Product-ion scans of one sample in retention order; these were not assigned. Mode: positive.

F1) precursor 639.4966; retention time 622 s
569.3189;100, 432.9322;79, 283.2645;61, 226.9535;57, 637.4015;51, 636.3620;48, 252.8171;48, 636.4606;47, 311.3007;44, 487.3643;41

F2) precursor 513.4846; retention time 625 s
511.3578;100, 172.1120;82, 471.1104;68, 474.4749;54, 510.8404;54, 327.1999;52, 242.9371;49, 107.9659;42, 159.9682;41, 381.2993;39

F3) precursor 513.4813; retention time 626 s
510.3377;100, 226.9502;70, 511.3586;52, 252.8842;49, 330.9607;49, 479.7521;48, 402.0074;42, 231.1980;41, 327.2138;41, 352.8349;41

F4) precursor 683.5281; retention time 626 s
226.9455;100, 681.4329;99, 158.9608;93, 180.0569;65, 379.9100;61, 680.2902;61, 540.8890;60, 297.2689;57, 325.1439;55, 371.1647;51

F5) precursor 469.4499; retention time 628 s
428.2808;100, 265.9639;98, 226.9494;97, 427.2831;88, 172.1155;79, 466.5304;64, 467.5458;64, 129.9872;61, 314.6631;47, 268.8456;45

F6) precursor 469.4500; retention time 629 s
466.5315;100, 265.9589;88, 467.2520;84, 172.1138;71, 445.1668;67, 467.3301;54, 467.8205;53, 467.3459;52, 184.8933;50, 466.3123;44

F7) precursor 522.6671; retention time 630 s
270.3181;100, 522.6687;44, 388.8516;43, 184.8878;35, 324.2914;29, 519.3226;29, 520.8246;28, 163.1582;27, 304.9626;27, 147.1133;26

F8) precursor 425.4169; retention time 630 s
173.0826;100, 385.2328;85, 220.9315;80, 288.9137;75, 258.8817;73, 325.3242;70, 239.1506;68, 111.0774;65, 422.4128;65, 301.1143;63

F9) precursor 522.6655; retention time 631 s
270.3156;100, 184.8910;85, 387.1639;76, 415.4695;68, 520.5883;68, 177.1103;66, 267.1919;65, 254.2384;62, 487.3240;62, 185.8801;59

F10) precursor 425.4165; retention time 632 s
385.2303;100, 288.9209;90, 204.9215;72, 423.2728;61, 259.9429;56, 323.0569;56, 230.9057;54, 313.1028;53, 261.1442;50

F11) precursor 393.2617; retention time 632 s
226.9557;100, 158.9607;78, 338.2271;68, 298.0496;58, 260.8838;54, 167.0319;53, 391.2792;50, 391.1904;44, 257.0859;43, 390.1216;42

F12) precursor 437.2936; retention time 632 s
305.1682;100, 190.1109;95, 167.0087;93, 172.1156;91, 435.2695;91, 184.8878;80, 270.3104;80, 293.2119;80, 435.7512;80, 419.2296;76

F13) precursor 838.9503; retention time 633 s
226.9515;100, 702.8684;34, 566.8844;22, 634.8760;21, 158.9650;19, 771.4828;19, 362.9312;19, 205.1098;12, 498.8911;12, 324.9017;10

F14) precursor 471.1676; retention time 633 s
469.3906;100, 469.2817;67, 116.0515;59, 336.9283;46, 431.2689;44, 173.1223;42, 443.8344;42, 200.1051;41, 336.2688;41, 468.8173;40

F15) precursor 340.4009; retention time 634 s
203.0772;100, 256.1458;94, 135.1340;90, 271.0800;84, 271.1329;82, 133.9868;80, 326.1726;78, 184.8911;76, 158.1323;75, 135.0021;69

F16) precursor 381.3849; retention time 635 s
379.1895;100, 111.0838;99, 255.0687;71, 244.9273;67, 184.8849;64, 306.9991;64, 315.1127;64, 54.9066;62, 310.3131;61, 295.1912;59

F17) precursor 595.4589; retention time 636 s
226.9539;100, 593.4011;62, 592.3860;60, 265.9659;44, 525.2899;39, 593.3426;39, 294.9414;36, 342.6948;36, 507.3397;34, 177.1349;33

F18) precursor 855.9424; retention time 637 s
441.2967;100, 442.3024;17, 226.9523;12, 853.5914;8, 158.9639;7, 430.9207;6, 583.8680;5, 165.0982;5, 362.9252;5, 719.8535;5

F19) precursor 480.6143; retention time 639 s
441.2972;100, 442.3002;25, 443.3040;19, 343.2180;10, 363.1856;8, 176.1036;7, 441.4889;7, 427.4745;7, 477.2682;7, 209.0406;7

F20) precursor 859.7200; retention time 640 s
441.2972;100, 442.3008;41, 443.3016;9, 315.1536;4, 226.9539;4

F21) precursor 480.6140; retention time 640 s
441.2958;100, 442.2990;42, 425.8755;7, 271.0890;7, 178.0736;6, 448.2584;6, 226.9497;6, 411.2209;6, 228.2704;6, 256.2931;6

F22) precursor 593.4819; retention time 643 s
173.0781;100, 591.3814;64, 158.9618;38, 174.0830;33, 421.2581;32, 252.8801;32, 442.2994;31, 479.2585;28, 441.2927;27, 253.0712;26

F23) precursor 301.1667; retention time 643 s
299.2145;100, 170.9969;90, 184.8859;73, 298.3474;73, 219.9886;66, 247.0206;66, 279.8766;66, 283.1718;66, 206.9796;65, 103.0790;61

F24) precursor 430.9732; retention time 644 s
226.9503;100, 429.3135;17, 415.2576;16, 311.2917;13, 159.9741;12, 158.9750;11, 390.3944;9, 226.9181;9, 227.9570;9, 275.1656;8

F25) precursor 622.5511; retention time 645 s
620.4150;100, 352.8979;92, 216.9206;86, 619.4493;86, 187.1501;62, 619.6017;61, 294.9333;59, 362.9263;58, 441.3036;58, 536.3349;57

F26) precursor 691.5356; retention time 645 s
271.0784;100, 251.0919;90, 519.2869;76, 430.9219;52, 689.3878;48, 311.2921;45, 689.4957;39, 177.0927;34, 556.8710;33, 205.1109;32

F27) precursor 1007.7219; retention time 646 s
939.5904;100, 940.5935;68, 941.6010;25, 226.9502;20, 498.8967;11, 942.5960;7, 362.9174;6, 537.9343;6, 242.9335;6, 143.0690;6

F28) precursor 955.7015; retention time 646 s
226.9528;100, 952.8990;64, 158.9603;59, 309.9851;47, 319.0612;46, 855.8324;45, 140.1400;45, 354.1020;45, 486.9249;44, 520.4083;43

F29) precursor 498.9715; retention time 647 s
226.9521;100, 158.9650;49, 362.9275;19, 90.9771;16, 359.1070;12, 497.3933;11, 261.1743;10, 363.9290;10, 457.3289;10, 297.1822;10

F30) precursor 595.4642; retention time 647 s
525.2833;100, 592.3896;61, 226.9528;57, 184.8945;44, 184.9783;40, 457.3847;40, 316.2312;39, 456.8445;39, 509.2776;38, 593.3348;38

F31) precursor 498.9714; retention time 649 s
226.9512;100, 362.9275;28, 158.9644;25, 496.3574;11, 180.0962;10, 455.3214;10, 227.9504;10, 466.3217;9, 294.9397;9, 333.1822;8

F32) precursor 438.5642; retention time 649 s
371.1683;100, 184.8862;82, 404.8796;66, 436.2936;66, 216.9201;59, 284.0284;59, 365.1463;56, 393.3635;53, 242.2851;51, 353.1139;49

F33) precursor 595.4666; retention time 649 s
592.3832;100, 173.0799;85, 526.2983;69, 253.1745;68, 294.9384;67, 593.3867;57, 158.9614;54, 184.8916;54, 211.0666;53, 528.2996;52

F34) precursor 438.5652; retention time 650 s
188.0352;100, 242.2855;95, 371.1600;89, 322.8659;80, 103.0360;75, 239.2812;70, 372.1796;67, 191.0927;66, 301.1811;66, 221.2524;61

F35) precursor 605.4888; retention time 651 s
493.2743;100, 225.0754;64, 158.9614;62, 433.2569;46, 603.4220;39, 226.9585;35, 362.9298;33, 494.2798;31, 359.2079;27, 212.0242;26

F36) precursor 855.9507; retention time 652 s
441.2968;100, 442.3004;25, 438.5045;19, 226.9515;15, 439.5071;8, 158.9641;7, 243.9460;6, 443.3055;5, 787.8483;4, 583.8827;4

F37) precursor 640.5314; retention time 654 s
283.2628;100, 284.2599;71, 311.2889;66, 441.2937;59, 311.3212;58, 640.5226;58, 508.9266;57, 498.9232;54, 212.1231;52, 638.6252;52

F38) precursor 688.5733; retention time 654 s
308.1481;100, 576.3569;77, 251.0944;77, 685.4435;71, 257.1010;65, 226.9517;61, 686.4556;61, 578.3681;59, 420.8860;55, 577.3659;51

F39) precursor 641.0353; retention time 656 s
639.4067;100, 283.2632;32, 472.8969;10, 638.6866;10, 226.9492;9, 174.9714;8, 216.9286;8, 235.0004;7, 173.1519;7, 209.0907;7

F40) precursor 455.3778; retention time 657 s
453.2120;100, 133.0883;64, 413.1787;64, 155.0726;60, 388.8527;59, 453.7846;59, 184.8886;58, 254.8450;58, 362.9774;58, 175.0206;57

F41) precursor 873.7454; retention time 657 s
441.2955;100, 455.3131;94, 226.9511;34, 158.9652;32, 442.2959;31, 456.3135;29, 438.5085;17, 323.1123;13, 362.9212;12, 189.0129;12

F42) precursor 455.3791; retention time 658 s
452.5252;100, 453.2182;95, 413.2594;87, 453.2754;85, 123.1264;79, 452.2226;71, 402.2159;66, 217.1069;61, 350.1872;61, 389.1820;60

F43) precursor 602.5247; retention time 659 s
225.0753;100, 600.4276;82, 490.3095;67, 173.0782;57, 207.0647;54, 488.2985;43, 433.2553;42, 197.0842;39, 493.2736;35, 281.1423;34

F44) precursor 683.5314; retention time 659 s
226.9526;100, 681.4104;78, 680.9651;72, 175.9565;65, 216.0966;65, 650.4050;59, 222.9182;58, 271.0764;58, 158.9671;57, 251.1229;56

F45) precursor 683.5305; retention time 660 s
226.9514;100, 514.3112;74, 681.5754;56, 362.9289;54, 680.8306;52, 681.5009;52, 520.3815;50, 613.3362;50, 311.3061;47, 289.0157;46

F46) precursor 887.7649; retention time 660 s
455.3120;100, 456.3152;47, 226.9516;20, 362.9227;17, 885.5079;13, 325.0699;13, 456.8299;10, 133.0699;10, 388.8683;9, 466.5523;9

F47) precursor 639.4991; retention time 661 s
226.9481;100, 283.2575;72, 636.4512;48, 637.4805;48, 569.3185;42, 311.2941;41, 158.9623;41, 255.9455;41, 284.2627;40, 279.1539;39

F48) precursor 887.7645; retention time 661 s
455.3134;100, 456.3168;28, 226.9513;21, 481.8959;8, 158.9625;8, 883.5558;7, 243.9387;6, 141.1260;6, 329.1801;6, 804.3147;6

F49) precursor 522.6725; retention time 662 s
519.3638;100, 455.3157;64, 520.3727;49, 184.8913;30, 520.5731;28, 388.8502;26, 456.3198;23, 519.8495;23, 320.8625;22, 270.3163;17

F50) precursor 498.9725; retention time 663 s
226.9523;100, 455.3144;55, 456.3206;28, 158.9643;28, 497.3076;23, 497.3783;19, 362.9261;13, 496.3261;13, 497.2503;13, 495.5654;13

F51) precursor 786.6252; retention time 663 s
226.9524;100, 346.1661;85, 318.1647;53, 726.4843;53, 254.1512;50, 282.1466;46, 498.8990;46, 677.4278;40, 347.1713;38, 726.5235;36

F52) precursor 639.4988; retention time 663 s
283.2635;100, 226.9554;84, 569.3152;77, 637.3959;70, 441.2949;56, 469.2129;54, 133.0839;49, 401.2117;49, 216.0941;46, 296.3349;46

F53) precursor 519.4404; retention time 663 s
455.3164;100, 407.2410;62, 517.3710;60, 243.9405;48, 210.1133;37, 485.2831;37, 292.2557;34, 227.2023;32, 483.3738;29, 517.2303;29

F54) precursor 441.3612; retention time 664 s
438.5036;100, 439.5078;85, 439.2505;7, 315.1490;7, 438.2403;4, 406.2161;4, 353.2170;4, 439.3286;4

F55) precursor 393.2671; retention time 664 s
226.9544;100, 391.1980;80, 322.9168;40, 391.1469;38, 149.0269;36, 227.1266;36, 150.1342;35, 151.0890;35, 362.0561;32, 190.9241;27

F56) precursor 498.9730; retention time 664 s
226.9510;100, 455.3118;50, 456.3181;26, 497.3830;22, 255.1248;20, 181.0522;18, 362.9236;18, 199.0612;17, 497.2392;17, 497.3502;15

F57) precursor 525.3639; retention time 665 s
522.5948;100, 523.5998;67, 455.3144;10, 270.3159;7, 184.8865;5, 320.8616;5, 457.3291;5, 456.3149;5, 108.0808;5

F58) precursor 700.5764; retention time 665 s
430.9123;100, 226.9502;88, 320.1473;68, 640.4504;41, 498.9004;33, 529.3315;33, 566.8927;33, 158.9663;32, 362.9255;31, 528.3261;31

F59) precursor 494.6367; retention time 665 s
455.3116;100, 226.9506;57, 456.3166;55, 181.0489;53, 270.3185;30, 362.9246;22, 492.3480;20, 255.1210;16, 463.2781;15, 294.9381;14

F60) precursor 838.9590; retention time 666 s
226.9508;100, 566.8866;26, 430.9104;22, 362.9239;19, 634.8752;18, 702.8552;17, 498.8967;13, 158.9633;12, 265.9601;11, 772.4897;11

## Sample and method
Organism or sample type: Cyanobacteria
MS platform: maXis
Preparation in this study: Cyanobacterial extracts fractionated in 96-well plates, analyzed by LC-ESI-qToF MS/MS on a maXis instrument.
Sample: method: LC-ESI-qToF MS/MS, maXis
Title: Cyanobacteria
Repository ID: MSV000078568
